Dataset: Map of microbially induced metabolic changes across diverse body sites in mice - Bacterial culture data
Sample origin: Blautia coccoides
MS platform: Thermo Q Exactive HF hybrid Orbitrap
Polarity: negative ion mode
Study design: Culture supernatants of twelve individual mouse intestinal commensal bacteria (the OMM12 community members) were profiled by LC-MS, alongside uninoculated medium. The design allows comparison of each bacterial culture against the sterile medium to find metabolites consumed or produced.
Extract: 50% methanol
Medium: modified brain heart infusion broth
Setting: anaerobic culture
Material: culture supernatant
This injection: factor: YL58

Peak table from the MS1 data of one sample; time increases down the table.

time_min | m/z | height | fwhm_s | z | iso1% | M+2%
5.62 | 322.072 | 1.9e4 | 44 | - | - | -
5.62 | 375.139 | 1.5e4 | 12 | - | - | -
5.62 | 329.134 | 1.4e4 | 5 | - | - | -
5.62 | 332.107 | 1.2e4 | 49 | - | - | -
5.63 | 194.923 | 7.6e4 | 60 | - | - | -
5.63 | 226.801 | 6.5e4 | 43 | - | - | -
5.63 | 392.142 | 4.7e4 | 4 | 1 | 16 | -
5.63 | 228.798 | 2.6e4 | 46 | - | - | -
5.63 | 174.022 | 1.2e4 | 16 | - | - | -
5.64 | 128.932 | 9.8e4 | 5 | - | - | -
5.64 | 259.092 | 4.7e4 | 5 | - | - | -
5.64 | 140.986 | 2.5e4 | 68 | - | - | -
5.64 | 82.946 | 1.8e4 | 4 | - | - | -
5.64 | 291.097 | 1.7e4 | 7 | - | - | -
5.64 | 130.929 | 1.2e4 | 3 | - | - | -
5.64 | 609.287 | 1.1e4 | 3 | - | - | -
5.64 | 453.197 | 1.1e4 | 4 | - | - | -
5.65 | 342.165 | 1.1e5 | 5 | 1 | 15 | -
5.65 | 227.078 | 4.7e4 | 5 | - | - | -
5.65 | 112.040 | 3.8e4 | 6 | - | - | -
5.65 | 433.112 | 1.3e4 | 3 | - | - | -
5.65 | 307.059 | 1.2e4 | 4 | - | - | -
5.65 | 432.028 | 1.1e4 | 24 | - | - | -
5.65 | 352.111 | 1.1e4 | 4 | - | - | -
5.67 | 306.106 | 1.2e4 | 4 | - | - | -
5.68 | 425.203 | 5.2e4 | 4 | 1 | 21 | -
5.68 | 227.049 | 4.1e4 | 5 | - | - | -
5.68 | 188.056 | 3.8e4 | 6 | - | - | -
5.68 | 157.870 | 3.1e4 | 31 | 1 | 12 | 40
5.68 | 368.192 | 3.0e4 | 5 | - | - | -
5.68 | 453.208 | 2.7e4 | 5 | - | - | -
5.68 | 404.169 | 2.5e4 | 5 | - | - | -
5.68 | 414.198 | 2.3e4 | 4 | 1 | 16 | -
5.68 | 265.043 | 2.2e4 | 6 | - | - | -
5.68 | 263.139 | 1.2e4 | 3 | - | - | -
5.69 | 84.990 | 5.9e4 | 17 | - | - | -
5.69 | 173.056 | 5.6e4 | 7 | - | - | -
5.69 | 376.150 | 3.8e4 | 4 | 1 | 23 | -
5.69 | 425.239 | 2.9e4 | 5 | 1 | 20 | -
5.69 | 263.102 | 2.8e4 | 5 | - | - | -
5.69 | 257.113 | 2.5e4 | 7 | - | - | -
5.70 | 157.872 | 4.2e4 | 10 | - | - | -
5.70 | 98.972 | 3.2e4 | 43 | - | - | -
5.73 | 328.150 | 1.1e5 | 4 | 1 | 12 | -
5.73 | 332.124 | 9.7e4 | 5 | 1 | 16 | -
5.73 | 159.868 | 1.5e4 | 32 | - | - | -
5.73 | 146.982 | 1.3e4 | 35 | - | - | -
5.73 | 302.134 | 1.3e4 | 4 | - | - | -
5.73 | 156.077 | 1.1e4 | 5 | - | - | -
5.74 | 217.047 | 7.5e4 | 17 | 1 | 7 | 28
5.74 | 227.076 | 7.2e4 | 11 | 1 | 6 | -
5.74 | 320.075 | 5.3e4 | 63 | - | - | -
5.74 | 260.915 | 3.4e4 | 36 | - | - | -
5.74 | 308.983 | 1.5e4 | 18 | - | - | -
5.74 | 388.062 | 1.2e4 | 30 | - | - | -
5.75 | 166.054 | 7.0e4 | 62 | - | - | -
5.75 | 271.102 | 4.0e4 | 11 | - | - | -
5.75 | 112.051 | 3.1e4 | 5 | - | - | -
5.77 | 204.050 | 1.8e4 | 7 | - | - | -
5.78 | 157.025 | 1.0e5 | 6 | 1 | 6 | -
5.78 | 331.103 | 5.1e4 | 69 | 1 | 10 | -
5.78 | 113.035 | 3.7e4 | 5 | - | - | -
5.78 | 310.113 | 1.3e4 | 8 | - | - | -
5.79 | 305.098 | 4.9e4 | 8 | 1 | 13 | -
5.79 | 427.218 | 3.7e4 | 5 | 1 | 20 | -
5.79 | 284.098 | 3.3e4 | 72 | - | - | -
5.79 | 162.067 | 2.8e4 | 41 | - | - | -
5.79 | 362.134 | 2.4e4 | 4 | - | - | -
5.79 | 256.058 | 1.8e4 | 7 | - | - | -
5.79 | 152.057 | 1.7e4 | 10 | - | - | -
5.79 | 225.012 | 1.4e4 | 7 | - | - | -
5.79 | 254.012 | 1.3e4 | 5 | - | - | -
5.81 | 297.142 | 3.5e4 | 5 | - | - | -
5.81 | 261.108 | 3.0e4 | 6 | - | - | -
5.81 | 295.140 | 1.7e4 | 5 | - | - | -
5.81 | 262.910 | 1.5e4 | 37 | - | - | -
5.81 | 124.062 | 1.2e4 | 8 | - | - | -
5.82 | 468.244 | 1.4e4 | 8 | - | - | -
5.82 | 273.108 | 1.4e4 | 6 | - | - | -
5.82 | 269.149 | 1.1e4 | 5 | - | - | -
5.83 | 425.239 | 8.1e4 | 5 | 1 | 21 | -
5.83 | 359.085 | 7.5e4 | 4 | 1 | 17 | -
5.83 | 163.060 | 4.4e4 | 106 | - | - | -
5.83 | 438.111 | 4.3e4 | 7 | 1 | 20 | -
5.83 | 369.176 | 3.9e4 | 5 | 1 | 16 | -
5.83 | 378.163 | 1.4e4 | 6 | - | - | -
5.83 | 327.074 | 1.3e4 | 4 | - | - | -
5.83 | 413.239 | 1.2e4 | 5 | - | - | -
5.83 | 426.234 | 1.2e4 | 5 | - | - | -
5.83 | 198.076 | 1.2e4 | 8 | - | - | -
5.84 | 376.150 | 2.7e4 | 5 | - | - | -
5.84 | 185.949 | 2.1e4 | 8 | - | - | -
5.84 | 138.860 | 1.3e4 | 23 | - | - | -
5.84 | 438.147 | 1.2e4 | 5 | - | - | -
5.84 | 260.040 | 1.2e4 | 7 | - | - | -
5.86 | 217.082 | 4.8e4 | 6 | - | - | -
5.86 | 328.186 | 3.6e4 | 5 | 1 | 21 | -
5.86 | 227.078 | 3.3e4 | 5 | - | - | -
5.86 | 392.142 | 3.3e4 | 5 | 1 | 20 | -
5.86 | 316.096 | 2.3e4 | 5 | - | - | -
5.86 | 404.145 | 1.6e4 | 4 | - | - | -
5.86 | 158.045 | 1.6e4 | 8 | - | - | -
5.86 | 262.038 | 1.2e4 | 5 | - | - | -
5.87 | 136.862 | 9.7e4 | 32 | - | - | -
5.87 | 189.051 | 4.1e4 | 5 | - | - | -
5.87 | 364.127 | 1.8e4 | 5 | 1 | 24 | 38
5.88 | 396.137 | 4.1e4 | 5 | 1 | 18 | -
5.88 | 136.861 | 2.9e4 | 31 | - | - | -
5.88 | 350.132 | 2.7e4 | 5 | - | - | -
5.88 | 376.223 | 2.5e4 | 4 | - | - | -
5.88 | 146.045 | 1.9e4 | 8 | - | - | -
5.88 | 428.074 | 1.2e4 | 5 | - | - | -
5.89 | 257.113 | 1.0e5 | 6 | 1 | 12 | -
5.89 | 87.008 | 8.2e4 | 26 | - | - | -
5.89 | 374.207 | 4.8e4 | 24 | 1 | 23 | -
5.89 | 185.949 | 2.6e4 | 3 | - | - | -
5.89 | 187.072 | 2.1e4 | 7 | - | - | -
5.89 | 360.122 | 1.8e4 | 4 | - | - | -
5.89 | 326.109 | 1.5e4 | 5 | - | - | -
5.89 | 309.080 | 1.3e4 | 5 | - | - | -
5.89 | 277.070 | 1.2e4 | 5 | - | - | -
5.91 | 189.931 | 3.3e4 | 30 | - | - | -
5.91 | 403.161 | 2.1e4 | 4 | - | - | -
5.91 | 429.161 | 1.2e4 | 4 | - | - | -
5.92 | 356.145 | 5.9e4 | 4 | - | - | -
5.92 | 145.941 | 2.0e4 | 32 | - | - | -
5.92 | 101.980 | 1.5e4 | 29 | - | - | -
5.92 | 124.001 | 1.3e4 | 26 | - | - | -
5.94 | 634.268 | 1.6e4 | 4 | - | - | -
5.96 | 215.066 | 2.7e4 | 7 | - | - | -
5.96 | 439.218 | 2.4e4 | 5 | 1 | 19 | -
5.96 | 269.130 | 1.2e4 | 3 | - | - | -
5.96 | 256.935 | 1.1e4 | 23 | - | - | -
5.97 | 295.140 | 1.1e5 | 5 | 1 | 13 | -
5.97 | 471.259 | 1.0e5 | 5 | 1 | 25 | -
5.97 | 334.151 | 6.9e4 | 5 | 1 | 17 | -
5.97 | 339.166 | 2.8e4 | 5 | - | - | -
5.97 | 240.910 | 2.1e4 | 25 | - | - | -
5.97 | 285.111 | 2.0e4 | 5 | - | - | -
5.97 | 482.260 | 1.7e4 | 4 | - | - | -
5.97 | 250.132 | 1.2e4 | 5 | - | - | -
5.98 | 235.925 | 5.8e4 | 37 | - | - | -
5.98 | 336.857 | 3.9e4 | 19 | - | - | -
5.98 | 136.909 | 3.3e4 | 23 | - | - | -
5.98 | 498.015 | 1.3e4 | 19 | - | - | -
5.98 | 347.033 | 1.1e4 | 10 | - | - | -
5.99 | 129.019 | 8.2e4 | 5 | - | - | -
5.99 | 180.899 | 7.9e4 | 25 | - | - | -
5.99 | 173.008 | 6.0e4 | 5 | - | - | -
5.99 | 516.181 | 4.7e4 | 5 | 1 | 23 | -
5.99 | 430.028 | 3.4e4 | 24 | 1 | 14 | 18
5.99 | 85.029 | 2.8e4 | 5 | - | - | -
5.99 | 228.062 | 2.7e4 | 5 | - | - | -
5.99 | 362.134 | 2.1e4 | 5 | - | - | -
5.99 | 194.990 | 2.0e4 | 5 | - | - | -
5.99 | 243.097 | 1.9e4 | 7 | - | - | -
5.99 | 338.858 | 1.6e4 | 24 | - | - | -
5.99 | 413.275 | 1.4e4 | 7 | - | - | -
6.01 | 463.179 | 3.8e4 | 4 | 1 | 22 | -
6.01 | 314.134 | 3.1e4 | 5 | - | - | -
6.01 | 186.113 | 2.5e4 | 9 | - | - | -
6.02 | 327.130 | 9.3e4 | 5 | 1 | 14 | -
6.02 | 144.943 | 5.9e4 | 26 | - | - | -
6.02 | 465.158 | 2.3e4 | 5 | - | - | -
6.02 | 182.896 | 2.2e4 | 24 | - | - | -
6.03 | 229.118 | 5.3e4 | 6 | 1 | 11 | -
6.03 | 231.043 | 3.2e4 | 5 | - | - | -
6.03 | 253.082 | 2.6e4 | 14 | 1 | 15 | -
6.03 | 129.016 | 2.3e4 | 17 | - | - | -
6.03 | 493.262 | 1.9e4 | 5 | - | - | -
6.03 | 296.064 | 1.4e4 | 21 | - | - | -
6.03 | 201.037 | 1.3e4 | 19 | - | - | -
6.03 | 360.122 | 1.2e4 | 5 | - | - | -
6.03 | 170.870 | 1.1e4 | 22 | - | - | -
6.05 | 277.154 | 2.1e4 | 5 | - | - | -
6.05 | 104.035 | 1.8e4 | 7 | - | - | -
6.05 | 259.056 | 1.4e4 | 8 | - | - | -
6.05 | 404.145 | 1.4e4 | 3 | - | - | -
6.05 | 387.285 | 1.2e4 | 3 | - | - | -
6.06 | 112.963 | 1.4e4 | 14 | - | - | -
6.07 | 314.207 | 9.5e4 | 4 | 1 | 16 | -
6.07 | 355.161 | 5.3e4 | 4 | 1 | 19 | -
6.07 | 553.122 | 3.4e4 | 4 | 1 | 25 | -
6.07 | 259.129 | 1.5e4 | 11 | - | - | -
6.08 | 491.153 | 7.4e4 | 4 | 1 | 20 | 7
6.08 | 360.195 | 4.5e4 | 5 | 1 | 19 | -
6.08 | 543.166 | 3.2e4 | 4 | 1 | 19 | -
6.08 | 559.140 | 2.3e4 | 4 | - | - | -
6.08 | 147.938 | 2.1e4 | 24 | - | - | -
6.08 | 454.195 | 1.7e4 | 4 | - | - | -
6.10 | 84.990 | 5.4e4 | 24 | - | - | -
6.10 | 396.212 | 2.5e4 | 4 | 1 | 26 | -
6.10 | 327.063 | 2.3e4 | 4 | - | - | -
6.10 | 468.244 | 1.4e4 | 4 | - | - | -
6.11 | 311.100 | 4.0e4 | 4 | - | - | -
6.11 | 378.127 | 2.4e4 | 6 | - | - | -
6.12 | 369.176 | 4.2e4 | 4 | 1 | 18 | -
6.13 | 388.117 | 1.6e4 | 4 | - | - | -
6.13 | 362.134 | 1.4e4 | 4 | - | - | -
6.15 | 188.932 | 9.8e4 | 28 | - | - | -
6.15 | 191.928 | 3.4e4 | 27 | - | - | -
6.15 | 306.093 | 2.6e4 | 16 | - | - | -
6.15 | 571.273 | 1.9e4 | 5 | 1 | 20 | -
6.15 | 426.837 | 1.5e4 | 14 | - | - | -
6.15 | 172.985 | 1.4e4 | 15 | - | - | -
6.15 | 118.930 | 1.4e4 | 18 | - | - | -
6.15 | 166.050 | 1.2e4 | 17 | - | - | -
6.16 | 150.055 | 4.7e4 | 12 | - | - | -
6.16 | 414.064 | 3.3e4 | 20 | - | - | -
6.16 | 229.045 | 2.7e4 | 5 | - | - | -
6.16 | 274.889 | 2.4e4 | 15 | - | - | -
6.16 | 242.077 | 1.9e4 | 8 | - | - | -
6.16 | 100.953 | 1.3e4 | 21 | - | - | -
6.16 | 98.906 | 1.2e4 | 19 | - | - | -
6.17 | 382.194 | 1.1e4 | 8 | - | - | -
6.18 | 215.139 | 1.0e5 | 4 | 1 | 10 | -
6.18 | 114.989 | 7.3e4 | 4 | - | - | -
6.18 | 459.154 | 5.5e4 | 4 | 1 | 23 | -
6.18 | 352.161 | 2.5e4 | 4 | - | - | -
6.18 | 228.062 | 2.0e4 | 4 | - | - | -
6.18 | 391.172 | 1.8e4 | 4 | - | - | -
6.19 | 112.963 | 5.0e4 | 7 | - | - | -
6.19 | 481.135 | 1.5e4 | 6 | - | - | -
6.20 | 253.043 | 6.4e4 | 6 | 1 | 9 | -
6.20 | 282.083 | 3.0e4 | 4 | - | - | -
6.20 | 283.126 | 2.3e4 | 4 | - | - | -
6.20 | 273.072 | 2.1e4 | 7 | - | - | -
6.20 | 408.210 | 1.7e4 | 13 | - | - | -
6.20 | 303.134 | 1.6e4 | 4 | - | - | -
6.22 | 113.007 | 4.7e4 | 6 | - | - | -
6.22 | 396.137 | 3.0e4 | 4 | - | - | -
6.22 | 299.918 | 2.7e4 | 31 | - | - | -
6.22 | 363.113 | 2.0e4 | 5 | - | - | -
6.22 | 261.127 | 2.0e4 | 4 | - | - | -
6.22 | 350.132 | 1.9e4 | 5 | - | - | -
6.23 | 112.963 | 7.1e4 | 3 | - | - | -
6.23 | 267.091 | 2.9e4 | 5 | - | - | -
6.23 | 321.030 | 2.1e4 | 5 | - | - | -
6.23 | 303.061 | 1.2e4 | 5 | - | - | -
6.24 | 283.119 | 5.1e4 | 5 | 1 | 12 | -
6.24 | 464.124 | 1.1e4 | 5 | - | - | -
6.25 | 112.963 | 1.1e5 | 3 | - | - | -
6.25 | 84.990 | 9.7e4 | 30 | - | - | -
6.25 | 342.876 | 6.7e4 | 31 | - | - | -
6.25 | 358.179 | 3.6e4 | 18 | 1 | 16 | -
6.25 | 123.911 | 3.5e4 | 8 | - | - | -
6.25 | 151.996 | 2.9e4 | 32 | - | - | -
6.25 | 112.976 | 1.5e4 | 8 | - | - | -
6.25 | 329.124 | 1.3e4 | 5 | - | - | -
6.26 | 129.975 | 3.3e4 | 30 | - | - | -
6.26 | 182.873 | 3.0e4 | 27 | - | - | -
6.26 | 634.322 | 2.3e4 | 7 | 1 | 41 | -
6.26 | 112.995 | 1.8e4 | 3 | - | - | -
6.26 | 243.061 | 1.8e4 | 5 | - | - | -
6.26 | 194.891 | 1.5e4 | 22 | - | - | -
6.26 | 400.087 | 1.2e4 | 10 | - | - | -
6.26 | 179.879 | 1.1e4 | 14 | - | - | -
6.27 | 224.998 | 2.8e4 | 27 | - | - | -
6.27 | 367.905 | 2.1e4 | 16 | - | - | -
6.27 | 256.919 | 1.9e4 | 31 | - | - | -
6.27 | 146.908 | 1.5e4 | 22 | - | - | -
6.27 | 308.959 | 1.1e4 | 13 | - | - | -
6.28 | 121.913 | 9.4e4 | 12 | - | - | -
6.28 | 113.008 | 7.2e4 | 3 | - | - | -
6.28 | 192.928 | 5.1e4 | 3 | - | - | -
6.28 | 123.911 | 4.2e4 | 4 | - | - | -
6.28 | 394.194 | 3.4e4 | 20 | 1 | 20 | -
6.28 | 112.993 | 3.1e4 | 3 | - | - | -
6.28 | 399.094 | 2.1e4 | 30 | - | - | -
6.28 | 165.902 | 1.2e4 | 11 | - | - | -
6.29 | 112.977 | 3.1e4 | 3 | - | - | -
6.29 | 287.970 | 3.0e4 | 25 | - | - | -
6.29 | 425.202 | 1.8e4 | 4 | - | - | -
6.29 | 152.977 | 1.5e4 | 27 | - | - | -
6.29 | 462.181 | 1.4e4 | 19 | - | - | -
6.29 | 364.868 | 1.3e4 | 11 | - | - | -
6.29 | 630.798 | 1.2e4 | 9 | - | - | -
6.29 | 190.842 | 1.2e4 | 10 | - | - | -
6.29 | 112.665 | 1.1e4 | 5 | - | - | -
6.30 | 314.134 | 3.3e4 | 4 | - | - | -
6.30 | 112.976 | 2.4e4 | 5 | - | - | -
6.31 | 344.217 | 2.0e4 | 4 | - | - | -
6.31 | 423.944 | 1.5e4 | 8 | - | - | -
6.32 | 112.978 | 2.9e4 | 7 | - | - | -
6.32 | 512.920 | 1.1e4 | 20 | - | - | -
6.34 | 113.008 | 5.8e4 | 4 | - | - | -
6.34 | 112.975 | 2.8e4 | 6 | - | - | -
6.34 | 113.990 | 1.6e4 | 6 | - | - | -
6.35 | 598.850 | 5.6e4 | 19 | - | - | -
6.35 | 427.181 | 1.3e4 | 2 | - | - | -
6.35 | 112.670 | 1.1e4 | 4 | - | - | -
6.36 | 682.812 | 2.5e4 | 17 | - | - | -
6.36 | 235.119 | 2.1e4 | 5 | - | - | -
6.37 | 530.863 | 7.9e4 | 23 | - | - | -
6.37 | 292.985 | 4.1e4 | 25 | - | - | -
6.37 | 664.869 | 3.1e4 | 6 | - | - | -
6.37 | 355.957 | 3.1e4 | 14 | - | - | -
6.37 | 554.854 | 2.8e4 | 18 | - | - | -
6.37 | 578.866 | 2.5e4 | 9 | - | - | -
6.37 | 234.100 | 2.1e4 | 5 | - | - | -
6.37 | 556.046 | 1.8e4 | 23 | - | - | -
6.37 | 327.905 | 1.7e4 | 27 | - | - | -
6.37 | 219.983 | 1.6e4 | 15 | - | - | -
6.37 | 734.825 | 1.5e4 | 8 | - | - | -
6.37 | 113.307 | 1.4e4 | 9 | - | - | -
6.37 | 113.316 | 1.3e4 | 5 | - | - | -
6.37 | 559.918 | 1.3e4 | 7 | - | - | -
6.37 | 626.247 | 1.2e4 | 4 | - | - | -
6.37 | 665.371 | 1.2e4 | 4 | - | - | -
6.37 | 680.843 | 1.2e4 | 15 | - | - | -
6.37 | 530.168 | 1.1e4 | 11 | - | - | -
6.37 | 332.999 | 1.1e4 | 8 | - | - | -
6.38 | 557.257 | 7.0e4 | 7 | 1 | 35 | -
6.38 | 402.905 | 6.7e4 | 21 | - | - | -
6.38 | 333.924 | 6.3e4 | 22 | - | - | -
6.38 | 422.937 | 4.1e4 | 6 | 1 | 45 | 35
6.38 | 666.838 | 3.4e4 | 11 | - | - | -
6.38 | 360.972 | 3.4e4 | 23 | - | - | -
6.38 | 396.889 | 3.2e4 | 24 | - | - | -
6.38 | 732.857 | 2.6e4 | 8 | - | - | -
6.38 | 428.959 | 2.3e4 | 13 | - | - | -
6.38 | 402.911 | 2.3e4 | 21 | - | - | -
6.38 | 496.947 | 1.7e4 | 18 | - | - | -
6.38 | 693.231 | 1.5e4 | 7 | - | - | -
6.38 | 113.301 | 1.5e4 | 12 | - | - | -
6.38 | 714.837 | 1.3e4 | 11 | - | - | -
6.38 | 507.905 | 1.1e4 | 16 | - | - | -
6.38 | 528.868 | 1.1e4 | 4 | - | - | -
6.39 | 630.875 | 1.8e4 | 4 | - | - | -
6.39 | 690.828 | 1.8e4 | 15 | - | - | -
6.39 | 690.876 | 1.6e4 | 9 | - | - | -
6.39 | 426.166 | 1.2e4 | 17 | - | - | -
6.39 | 409.309 | 1.2e4 | 9 | - | - | -
6.40 | 369.176 | 3.7e4 | 6 | - | - | -
6.40 | 698.863 | 3.0e4 | 7 | 2 | 42 | -
6.40 | 625.244 | 2.8e4 | 6 | - | - | -
6.40 | 706.850 | 2.5e4 | 9 | - | - | -
6.41 | 356.006 | 7.8e4 | 3 | - | - | -
6.41 | 324.906 | 2.3e4 | 26 | - | - | -
6.41 | 112.665 | 1.6e4 | 6 | - | - | -
6.41 | 181.018 | 1.6e4 | 6 | - | - | -
6.41 | 316.843 | 1.5e4 | 8 | - | - | -
6.41 | 748.830 | 1.5e4 | 4 | - | - | -
6.41 | 112.696 | 1.2e4 | 2 | - | - | -
6.42 | 688.830 | 9.7e4 | 20 | - | - | -
6.42 | 112.977 | 3.7e4 | 4 | - | - | -
6.42 | 395.892 | 3.5e4 | 23 | 1 | 36 | -
6.42 | 334.924 | 2.7e4 | 23 | - | - | -
6.42 | 538.886 | 2.3e4 | 11 | - | - | -
6.42 | 331.001 | 2.1e4 | 10 | - | - | -
6.42 | 100.933 | 1.8e4 | 7 | - | - | -
6.42 | 551.281 | 1.6e4 | 6 | - | - | -
6.42 | 491.931 | 1.5e4 | 12 | - | - | -
6.42 | 437.163 | 1.4e4 | 5 | - | - | -
6.42 | 638.863 | 1.2e4 | 4 | - | - | -
6.42 | 398.885 | 1.2e4 | 20 | - | - | -
6.43 | 265.936 | 4.6e4 | 23 | - | - | -
6.43 | 392.894 | 3.2e4 | 20 | - | - | -
6.43 | 112.975 | 2.5e4 | 9 | - | - | -
6.43 | 266.937 | 1.9e4 | 21 | - | - | -
6.43 | 464.876 | 1.6e4 | 18 | - | - | -
6.43 | 348.118 | 1.5e4 | 4 | - | - | -
6.43 | 542.244 | 1.4e4 | 5 | - | - | -
6.43 | 229.118 | 1.3e4 | 7 | - | - | -
6.43 | 460.881 | 1.2e4 | 21 | - | - | -
6.43 | 376.946 | 1.2e4 | 14 | - | - | -
6.44 | 112.995 | 2.8e4 | 8 | - | - | -
6.45 | 401.911 | 6.5e4 | 21 | - | - | -
6.45 | 112.993 | 3.0e4 | 5 | - | - | -
6.45 | 198.944 | 1.8e4 | 24 | - | - | -
6.45 | 112.696 | 1.6e4 | 4 | - | - | -
6.45 | 317.052 | 1.5e4 | 12 | - | - | -
6.45 | 113.275 | 1.4e4 | 5 | - | - | -
6.46 | 266.931 | 7.7e4 | 22 | - | - | -
6.46 | 159.869 | 3.8e4 | 5 | - | - | -
6.46 | 486.866 | 3.1e4 | 21 | - | - | -
6.46 | 249.032 | 2.3e4 | 12 | - | - | -
6.46 | 249.804 | 2.1e4 | 16 | - | - | -
6.46 | 92.007 | 1.3e4 | 92 | - | - | -
6.47 | 306.156 | 2.1e4 | 6 | - | - | -
6.47 | 100.933 | 1.7e4 | 20 | - | - | -
6.48 | 352.161 | 1.5e4 | 4 | - | - | -
6.48 | 162.968 | 1.3e4 | 4 | - | - | -
6.49 | 112.963 | 6.6e4 | 3 | - | - | -
6.49 | 94.980 | 4.8e4 | 5 | - | - | -
6.50 | 112.995 | 2.6e4 | 4 | - | - | -
6.50 | 112.993 | 2.5e4 | 9 | - | - | -
6.50 | 427.181 | 1.5e4 | 5 | - | - | -
6.50 | 689.833 | 1.3e4 | 8 | - | - | -
6.51 | 334.918 | 8.1e4 | 21 | - | - | -
6.51 | 501.030 | 2.0e4 | 4 | - | - | -
6.51 | 185.056 | 1.9e4 | 4 | - | - | -
6.51 | 330.898 | 1.4e4 | 8 | - | - | -
6.51 | 381.030 | 1.2e4 | 6 | - | - | -
6.51 | 234.831 | 1.1e4 | 9 | - | - | -
6.51 | 274.888 | 1.1e4 | 14 | - | - | -
6.52 | 300.191 | 7.8e4 | 13 | 1 | 13 | -
6.52 | 365.056 | 5.5e4 | 5 | - | - | -
6.52 | 568.829 | 4.0e4 | 18 | - | - | -
6.52 | 192.928 | 4.0e4 | 16 | - | - | -
